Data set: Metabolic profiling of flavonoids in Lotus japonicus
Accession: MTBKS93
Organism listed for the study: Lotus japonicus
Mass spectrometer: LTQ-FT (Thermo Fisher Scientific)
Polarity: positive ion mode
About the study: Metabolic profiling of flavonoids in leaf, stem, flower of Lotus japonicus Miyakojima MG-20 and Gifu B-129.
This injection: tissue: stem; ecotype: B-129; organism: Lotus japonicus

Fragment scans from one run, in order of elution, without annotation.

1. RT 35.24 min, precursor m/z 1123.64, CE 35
peakList = [(994.57,867),(995.57,451),(1037.63,376),(1065.63,10000),(1066.65,6133),(1067.62,1962),(1095.55,358),(1105.64,2240),(1106.65,1617),(1107.77,453)]

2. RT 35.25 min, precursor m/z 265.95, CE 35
peakList = [(249.05,10000)]

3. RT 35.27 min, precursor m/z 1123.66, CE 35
peakList = [(994.63,707),(995.64,358),(1037.66,333),(1065.64,10000),(1066.62,5674),(1067.64,1783),(1095.61,333),(1105.64,2457),(1106.69,1467),(1107.76,431)]

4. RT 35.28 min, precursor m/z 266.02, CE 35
peakList = [(249.06,10000)]

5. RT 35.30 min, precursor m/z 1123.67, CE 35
peakList = [(994.59,738),(995.62,440),(1037.53,361),(1065.60,10000),(1066.61,6265),(1067.68,2122),(1095.63,364),(1105.65,2466),(1106.68,1731),(1107.77,541)]

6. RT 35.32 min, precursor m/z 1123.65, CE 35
peakList = [(994.56,680),(995.60,482),(1037.61,310),(1065.56,10000),(1066.62,5938),(1067.66,1858),(1095.69,291),(1105.61,2218),(1106.60,1536),(1107.74,562)]

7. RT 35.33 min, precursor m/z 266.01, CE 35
peakList = [(249.03,10000)]

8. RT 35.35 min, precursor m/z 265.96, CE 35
peakList = [(249.10,10000)]

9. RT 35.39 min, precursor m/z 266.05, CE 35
peakList = [(249.06,10000)]

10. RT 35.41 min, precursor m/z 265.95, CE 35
peakList = [(249.04,10000)]

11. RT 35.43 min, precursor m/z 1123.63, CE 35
peakList = [(994.58,740),(995.54,406),(1037.56,350),(1065.60,10000),(1066.61,6553),(1067.61,2051),(1095.63,251),(1105.67,2258),(1106.66,1396),(1107.71,398)]

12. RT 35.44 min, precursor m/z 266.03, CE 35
peakList = [(249.04,10000)]

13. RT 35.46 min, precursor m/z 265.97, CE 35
peakList = [(249.03,10000)]

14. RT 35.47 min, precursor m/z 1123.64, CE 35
peakList = [(994.58,724),(995.64,466),(1037.63,334),(1065.65,10000),(1066.65,5894),(1067.76,1606),(1095.58,389),(1105.66,2261),(1106.67,1639),(1107.76,446)]

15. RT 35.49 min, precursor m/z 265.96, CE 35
peakList = [(249.05,10000)]

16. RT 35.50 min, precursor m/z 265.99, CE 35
peakList = [(249.00,10000)]

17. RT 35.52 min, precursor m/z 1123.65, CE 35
peakList = [(994.63,812),(995.61,455),(1037.63,403),(1065.66,10000),(1066.65,6094),(1067.61,1820),(1095.64,363),(1105.67,2510),(1106.72,1677),(1107.84,442)]

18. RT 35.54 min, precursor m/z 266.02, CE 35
peakList = [(249.04,10000)]

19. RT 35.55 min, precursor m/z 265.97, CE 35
peakList = [(249.00,10000)]

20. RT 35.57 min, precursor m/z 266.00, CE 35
peakList = [(249.07,10000)]

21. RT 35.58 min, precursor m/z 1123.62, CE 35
peakList = [(863.50,296),(994.61,688),(995.60,467),(1065.58,10000),(1066.61,6626),(1067.67,2327),(1095.72,483),(1105.64,2583),(1106.61,1705),(1107.71,589)]

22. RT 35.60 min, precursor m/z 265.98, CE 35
peakList = [(249.13,10000)]

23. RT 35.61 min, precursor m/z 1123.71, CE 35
peakList = [(994.59,667),(995.61,419),(1037.62,356),(1065.61,10000),(1066.59,6455),(1067.70,2025),(1095.57,421),(1105.66,2153),(1106.57,1572),(1107.62,455)]

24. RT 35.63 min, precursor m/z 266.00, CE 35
peakList = [(249.15,10000)]

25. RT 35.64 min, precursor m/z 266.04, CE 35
peakList = [(249.05,10000)]

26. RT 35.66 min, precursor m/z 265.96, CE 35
peakList = [(249.05,10000)]

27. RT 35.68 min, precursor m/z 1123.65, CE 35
peakList = [(994.54,610),(995.58,426),(1038.54,361),(1065.57,10000),(1066.62,6499),(1067.70,1879),(1095.56,353),(1105.62,2290),(1106.64,1550),(1107.59,611)]

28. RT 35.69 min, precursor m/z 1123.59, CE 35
peakList = [(994.56,900),(995.57,470),(1037.56,394),(1065.57,10000),(1066.62,5981),(1067.62,1852),(1095.60,379),(1105.61,2424),(1106.63,1576),(1107.70,618)]

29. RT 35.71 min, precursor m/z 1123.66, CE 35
peakList = [(994.58,743),(995.55,568),(1038.66,323),(1065.63,10000),(1066.65,6250),(1067.62,2069),(1095.63,334),(1105.66,2666),(1106.74,1521),(1107.68,510)]

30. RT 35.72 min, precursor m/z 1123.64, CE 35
peakList = [(994.55,875),(995.61,505),(1037.62,318),(1038.55,280),(1065.60,10000),(1066.59,6211),(1067.65,1964),(1105.68,2435),(1106.71,1353),(1107.74,418)]

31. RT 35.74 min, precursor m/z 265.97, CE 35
peakList = [(249.03,10000)]

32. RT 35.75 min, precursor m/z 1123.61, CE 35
peakList = [(994.63,684),(995.62,509),(1037.60,313),(1065.61,10000),(1066.63,5757),(1067.63,1752),(1095.73,299),(1105.67,2305),(1106.69,1497),(1107.75,431)]

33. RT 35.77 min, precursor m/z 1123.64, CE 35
peakList = [(994.56,795),(995.57,459),(1037.73,348),(1065.59,10000),(1066.60,6108),(1067.72,1837),(1095.62,274),(1105.65,2450),(1106.65,1416),(1107.74,544)]

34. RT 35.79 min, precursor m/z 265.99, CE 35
peakList = [(249.02,10000)]

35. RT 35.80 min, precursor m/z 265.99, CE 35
peakList = [(249.05,10000)]

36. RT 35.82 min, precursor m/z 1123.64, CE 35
peakList = [(994.57,842),(995.80,366),(1037.77,310),(1065.60,10000),(1066.65,6572),(1067.63,1942),(1095.61,409),(1105.61,2279),(1106.66,1614),(1107.72,770)]

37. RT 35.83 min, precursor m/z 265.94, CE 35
peakList = [(249.13,10000)]

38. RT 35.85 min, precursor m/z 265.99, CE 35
peakList = [(249.14,10000)]

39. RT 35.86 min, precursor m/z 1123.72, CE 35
peakList = [(994.58,723),(995.62,484),(1037.64,329),(1065.62,10000),(1066.66,5742),(1067.63,1913),(1095.58,410),(1105.60,2113),(1106.59,1554),(1107.62,497)]

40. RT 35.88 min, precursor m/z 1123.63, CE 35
peakList = [(994.51,800),(995.60,406),(1038.67,349),(1065.62,10000),(1066.67,6235),(1067.63,1783),(1095.62,405),(1105.64,2316),(1106.70,1580),(1107.81,408)]

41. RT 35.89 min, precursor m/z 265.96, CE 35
peakList = [(249.06,10000)]

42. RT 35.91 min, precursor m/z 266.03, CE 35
peakList = [(249.03,10000)]

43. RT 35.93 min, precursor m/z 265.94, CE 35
peakList = [(249.03,10000)]

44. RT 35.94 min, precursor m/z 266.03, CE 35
peakList = [(249.15,10000)]

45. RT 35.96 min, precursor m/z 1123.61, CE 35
peakList = [(994.58,622),(995.52,483),(1037.65,474),(1065.63,10000),(1066.63,6074),(1067.65,1630),(1095.64,308),(1105.65,2351),(1106.63,1600),(1107.66,537)]

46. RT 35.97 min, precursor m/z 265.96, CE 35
peakList = [(249.05,10000)]

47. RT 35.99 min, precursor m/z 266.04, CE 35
peakList = [(249.03,10000)]

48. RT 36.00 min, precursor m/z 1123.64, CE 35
peakList = [(994.52,701),(995.59,481),(1037.64,428),(1065.55,10000),(1066.60,6260),(1067.62,1726),(1095.63,289),(1105.65,2607),(1106.60,1329),(1107.69,421)]

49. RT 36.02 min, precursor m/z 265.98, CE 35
peakList = [(249.10,10000)]

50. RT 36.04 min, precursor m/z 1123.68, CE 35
peakList = [(994.61,816),(995.63,525),(1037.66,327),(1065.63,10000),(1066.65,6582),(1067.64,2051),(1095.61,346),(1105.66,2302),(1106.64,1344),(1107.74,518)]

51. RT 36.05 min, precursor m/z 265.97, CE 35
peakList = [(249.05,10000)]

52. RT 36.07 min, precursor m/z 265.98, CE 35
peakList = [(249.04,10000)]

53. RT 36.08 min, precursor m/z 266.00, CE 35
peakList = [(249.05,10000)]

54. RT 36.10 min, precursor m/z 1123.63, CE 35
peakList = [(994.61,726),(995.57,385),(1037.75,319),(1065.65,10000),(1066.64,5889),(1067.71,1930),(1095.65,289),(1105.66,2362),(1106.67,1345),(1107.72,477)]

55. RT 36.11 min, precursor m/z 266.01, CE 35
peakList = [(249.04,10000)]

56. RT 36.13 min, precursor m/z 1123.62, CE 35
peakList = [(994.61,848),(995.61,443),(1037.69,353),(1065.61,10000),(1066.60,6655),(1067.71,1886),(1095.59,366),(1105.60,2515),(1106.68,1478),(1107.79,550)]

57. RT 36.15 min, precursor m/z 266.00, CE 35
peakList = [(249.02,10000)]

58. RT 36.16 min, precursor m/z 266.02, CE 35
peakList = [(249.06,10000)]

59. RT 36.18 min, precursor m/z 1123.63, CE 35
peakList = [(994.63,847),(995.59,486),(1037.61,306),(1065.67,10000),(1066.63,6006),(1067.65,1934),(1095.63,250),(1105.66,2258),(1106.70,1519),(1107.70,590)]

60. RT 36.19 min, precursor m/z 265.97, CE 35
peakList = [(249.08,10000)]

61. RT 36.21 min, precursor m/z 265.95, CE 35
peakList = [(249.09,10000)]

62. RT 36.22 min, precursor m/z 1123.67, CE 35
peakList = [(994.62,715),(995.67,471),(1037.59,303),(1065.59,10000),(1066.59,6108),(1067.63,1840),(1095.65,390),(1105.65,2075),(1106.65,1321),(1107.69,573)]

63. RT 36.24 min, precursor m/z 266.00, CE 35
peakList = [(249.05,10000)]

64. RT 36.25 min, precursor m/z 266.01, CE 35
peakList = [(249.01,10000)]

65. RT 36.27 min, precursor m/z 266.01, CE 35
peakList = [(249.02,10000)]

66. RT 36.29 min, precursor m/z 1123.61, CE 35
peakList = [(994.55,662),(995.51,406),(1037.68,342),(1065.59,10000),(1066.58,6094),(1067.66,1956),(1095.59,432),(1105.66,2052),(1106.61,1680),(1107.75,509)]

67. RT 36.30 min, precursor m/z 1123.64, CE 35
peakList = [(994.58,663),(995.65,476),(1037.68,381),(1065.63,10000),(1066.65,5972),(1067.69,2018),(1095.61,341),(1105.63,2444),(1106.61,1403),(1107.66,381)]

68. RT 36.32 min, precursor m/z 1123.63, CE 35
peakList = [(994.51,600),(995.55,434),(1037.62,364),(1065.58,10000),(1066.62,5894),(1067.59,1670),(1096.60,227),(1105.65,2074),(1106.68,1768),(1107.77,504)]

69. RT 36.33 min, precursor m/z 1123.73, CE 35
peakList = [(994.60,695),(995.55,380),(1037.53,396),(1065.60,10000),(1066.63,6523),(1067.67,2065),(1095.64,491),(1105.66,2324),(1106.67,1714),(1107.73,584)]

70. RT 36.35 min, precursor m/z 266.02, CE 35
peakList = [(249.05,10000)]

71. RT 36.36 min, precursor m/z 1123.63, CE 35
peakList = [(898.57,333),(994.60,707),(995.62,462),(1037.66,284),(1065.63,10000),(1066.64,5884),(1067.65,2378),(1105.67,2312),(1106.65,1479),(1107.68,565)]

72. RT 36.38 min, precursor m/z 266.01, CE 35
peakList = [(249.12,10000)]

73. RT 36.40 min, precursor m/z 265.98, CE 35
peakList = [(249.07,10000)]

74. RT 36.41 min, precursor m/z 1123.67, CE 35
peakList = [(994.57,829),(995.52,424),(1037.61,366),(1065.57,10000),(1066.62,6260),(1067.66,2035),(1095.61,463),(1105.66,2542),(1106.59,1490),(1107.64,530)]

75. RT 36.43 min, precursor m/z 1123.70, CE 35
peakList = [(994.66,696),(995.66,410),(1037.54,307),(1065.65,10000),(1066.64,5615),(1067.72,1815),(1095.69,285),(1105.66,2146),(1106.63,1624),(1107.67,517)]

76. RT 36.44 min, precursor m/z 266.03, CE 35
peakList = [(249.04,10000)]

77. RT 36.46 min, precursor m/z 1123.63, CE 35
peakList = [(994.60,659),(995.58,416),(1037.61,307),(1065.61,10000),(1066.57,6079),(1067.59,1874),(1095.57,336),(1105.64,2668),(1106.63,1628),(1107.75,500)]

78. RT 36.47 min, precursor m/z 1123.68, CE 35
peakList = [(994.54,719),(995.55,399),(1037.68,399),(1065.65,10000),(1066.63,5674),(1067.70,1991),(1095.67,382),(1105.67,2551),(1106.63,1410),(1107.65,450)]

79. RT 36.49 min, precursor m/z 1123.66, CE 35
peakList = [(994.56,699),(995.59,383),(1037.63,377),(1065.60,10000),(1066.66,6011),(1067.70,1741),(1095.62,407),(1105.66,2452),(1106.62,1443),(1107.74,532)]

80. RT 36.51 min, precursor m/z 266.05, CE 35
peakList = [(249.08,10000)]

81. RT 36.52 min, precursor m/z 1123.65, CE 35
peakList = [(863.60,265),(994.67,950),(995.68,436),(1038.61,371),(1065.60,10000),(1066.62,6455),(1067.63,1926),(1105.64,2075),(1106.68,1418),(1107.69,408)]

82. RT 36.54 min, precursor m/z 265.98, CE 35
peakList = [(249.07,10000)]

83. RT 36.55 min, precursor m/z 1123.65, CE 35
peakList = [(863.51,328),(994.54,804),(995.63,330),(1065.64,10000),(1066.64,6074),(1067.71,1821),(1095.64,434),(1105.55,2295),(1106.62,1610),(1107.74,483)]

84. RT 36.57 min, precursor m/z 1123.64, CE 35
peakList = [(994.61,717),(995.61,356),(1037.65,285),(1065.63,10000),(1066.66,5654),(1067.63,1715),(1095.62,374),(1105.69,2349),(1106.65,1465),(1107.78,523)]

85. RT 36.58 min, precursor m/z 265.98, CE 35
peakList = [(249.05,10000)]

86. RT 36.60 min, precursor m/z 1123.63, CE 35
peakList = [(994.55,782),(995.58,395),(1065.62,10000),(1066.59,6270),(1067.67,1849),(1095.69,372),(1096.73,256),(1105.66,2380),(1106.66,1512),(1107.70,675)]

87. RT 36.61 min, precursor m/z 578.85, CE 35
peakList = [(287.13,695),(433.02,10000)]

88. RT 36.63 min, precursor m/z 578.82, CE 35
peakList = [(287.10,685),(432.94,10000)]

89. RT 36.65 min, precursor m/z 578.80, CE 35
peakList = [(287.11,682),(432.99,10000)]

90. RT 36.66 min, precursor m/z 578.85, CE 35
peakList = [(287.09,645),(432.99,10000)]

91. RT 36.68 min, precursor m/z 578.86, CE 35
peakList = [(287.21,714),(433.02,10000)]

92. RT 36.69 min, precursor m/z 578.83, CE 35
peakList = [(287.15,805),(433.02,10000)]

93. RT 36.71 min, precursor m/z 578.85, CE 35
peakList = [(287.16,588),(433.03,10000)]

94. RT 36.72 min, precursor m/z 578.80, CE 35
peakList = [(287.13,792),(433.01,10000)]

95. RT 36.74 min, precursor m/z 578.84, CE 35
peakList = [(287.14,626),(433.05,10000)]

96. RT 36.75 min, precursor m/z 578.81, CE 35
peakList = [(287.09,666),(432.99,10000)]

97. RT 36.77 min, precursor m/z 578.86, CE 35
peakList = [(287.19,717),(433.03,10000)]

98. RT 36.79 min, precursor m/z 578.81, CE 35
peakList = [(287.15,556),(433.03,10000)]

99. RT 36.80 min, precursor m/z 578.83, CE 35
peakList = [(287.22,660),(433.02,10000)]

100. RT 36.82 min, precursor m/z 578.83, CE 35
peakList = [(287.07,657),(432.97,10000)]

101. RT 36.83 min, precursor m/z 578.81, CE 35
peakList = [(287.20,659),(433.00,10000)]

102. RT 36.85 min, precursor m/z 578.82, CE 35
peakList = [(287.23,712),(432.97,10000)]

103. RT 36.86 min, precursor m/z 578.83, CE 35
peakList = [(287.15,559),(433.02,10000)]

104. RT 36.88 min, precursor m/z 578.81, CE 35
peakList = [(287.16,594),(432.99,10000)]

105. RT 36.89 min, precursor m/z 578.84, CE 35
peakList = [(287.19,535),(432.95,10000)]

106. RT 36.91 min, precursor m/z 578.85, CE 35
peakList = [(287.13,660),(433.04,10000)]

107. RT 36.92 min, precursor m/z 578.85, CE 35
peakList = [(287.11,648),(432.99,10000)]

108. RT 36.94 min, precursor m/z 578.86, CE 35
peakList = [(287.12,623),(432.99,10000)]

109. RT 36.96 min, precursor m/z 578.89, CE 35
peakList = [(287.13,596),(433.02,10000)]

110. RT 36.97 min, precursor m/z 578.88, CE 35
peakList = [(287.14,670),(433.04,10000)]

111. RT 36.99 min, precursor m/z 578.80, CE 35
peakList = [(287.16,614),(433.04,10000)]

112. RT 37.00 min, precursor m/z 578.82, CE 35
peakList = [(287.10,698),(433.02,10000)]

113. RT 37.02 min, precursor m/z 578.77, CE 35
peakList = [(287.13,676),(432.97,10000)]

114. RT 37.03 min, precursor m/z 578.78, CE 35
peakList = [(287.11,753),(433.09,10000)]

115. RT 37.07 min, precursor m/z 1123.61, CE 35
peakList = [(994.57,909),(995.53,549),(1037.66,367),(1065.60,10000),(1066.60,6323),(1067.60,1586),(1095.69,362),(1105.63,2474),(1106.65,1576),(1107.75,410)]

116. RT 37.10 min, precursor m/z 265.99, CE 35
peakList = [(249.03,10000)]

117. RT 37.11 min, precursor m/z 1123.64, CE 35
peakList = [(994.63,731),(995.58,511),(1037.68,313),(1065.60,10000),(1066.60,5981),(1067.61,1840),(1095.63,234),(1105.68,2418),(1106.66,1495),(1107.65,440)]

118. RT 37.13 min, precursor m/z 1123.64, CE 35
peakList = [(994.57,809),(995.59,453),(1037.58,431),(1065.65,10000),(1066.62,5806),(1067.60,1989),(1095.70,327),(1105.67,2141),(1106.69,1652),(1107.62,515)]
